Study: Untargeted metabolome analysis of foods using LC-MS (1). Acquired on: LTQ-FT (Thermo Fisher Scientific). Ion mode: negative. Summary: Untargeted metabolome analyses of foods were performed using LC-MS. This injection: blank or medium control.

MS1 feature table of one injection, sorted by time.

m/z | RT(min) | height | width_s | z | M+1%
1033.421 | 105.17 | 2.3e3 | 9 | - | -
479.792 | 105.17 | 2.3e3 | 10 | - | -
1118.855 | 105.17 | 2.3e3 | 15 | - | -
840.134 | 105.17 | 2.3e3 | 21 | - | -
519.584 | 105.17 | 2.2e3 | 18 | 2 | 97
960.948 | 105.17 | 2.2e3 | 16 | - | -
630.617 | 105.17 | 2.2e3 | 12 | - | -
328.825 | 105.17 | 2.2e3 | 15 | - | -
188.932 | 105.17 | 2.2e3 | 15 | - | -
690.562 | 105.21 | 9.5e3 | 18 | - | -
613.838 | 105.21 | 9.3e3 | 16 | - | -
675.746 | 105.21 | 7.6e3 | 18 | - | -
789.210 | 105.21 | 6.7e3 | 15 | - | -
552.455 | 105.21 | 6.4e3 | 18 | - | -
645.701 | 105.21 | 6.2e3 | 18 | - | -
499.774 | 105.21 | 5.6e3 | 18 | - | -
615.790 | 105.21 | 5.3e3 | 18 | - | -
1005.954 | 105.21 | 5.1e3 | 21 | - | -
845.071 | 105.21 | 4.8e3 | 18 | 2 | 57
394.615 | 105.21 | 4.6e3 | 16 | - | -
1104.873 | 105.21 | 4.4e3 | 18 | - | -
955.430 | 105.21 | 4.2e3 | 12 | - | -
920.737 | 105.21 | 4.0e3 | 21 | - | -
460.380 | 105.21 | 3.8e3 | 18 | - | -
480.488 | 105.21 | 3.6e3 | 15 | - | -
1205.933 | 105.21 | 3.6e3 | 7 | - | -
290.796 | 105.21 | 3.4e3 | 12 | - | -
611.600 | 105.21 | 3.1e3 | 15 | 1 | 41
518.086 | 105.21 | 3.0e3 | 15 | - | -
480.809 | 105.21 | 2.7e3 | 15 | - | -
883.501 | 105.21 | 2.7e3 | 12 | - | -
520.713 | 105.21 | 2.6e3 | 18 | - | -
450.786 | 105.21 | 2.5e3 | 18 | - | -
749.417 | 105.21 | 2.4e3 | 18 | - | -
516.227 | 105.21 | 2.3e3 | 18 | - | -
789.198 | 105.29 | 6.4e3 | 27 | - | -
552.447 | 105.29 | 4.6e3 | 24 | - | -
690.538 | 105.29 | 2.6e3 | 24 | - | -
307.854 | 105.38 | 4.8e3 | 21 | - | -
570.707 | 105.38 | 3.4e3 | 16 | - | -
609.718 | 105.38 | 3.2e3 | 14 | - | -
453.782 | 105.38 | 3.1e3 | 21 | - | -
613.816 | 105.38 | 2.7e3 | 19 | - | -
599.709 | 105.38 | 2.6e3 | 18 | - | -
424.780 | 105.38 | 2.3e3 | 24 | - | -
463.790 | 105.38 | 2.2e3 | 14 | - | -
375.867 | 105.43 | 2.5e3 | 14 | - | -
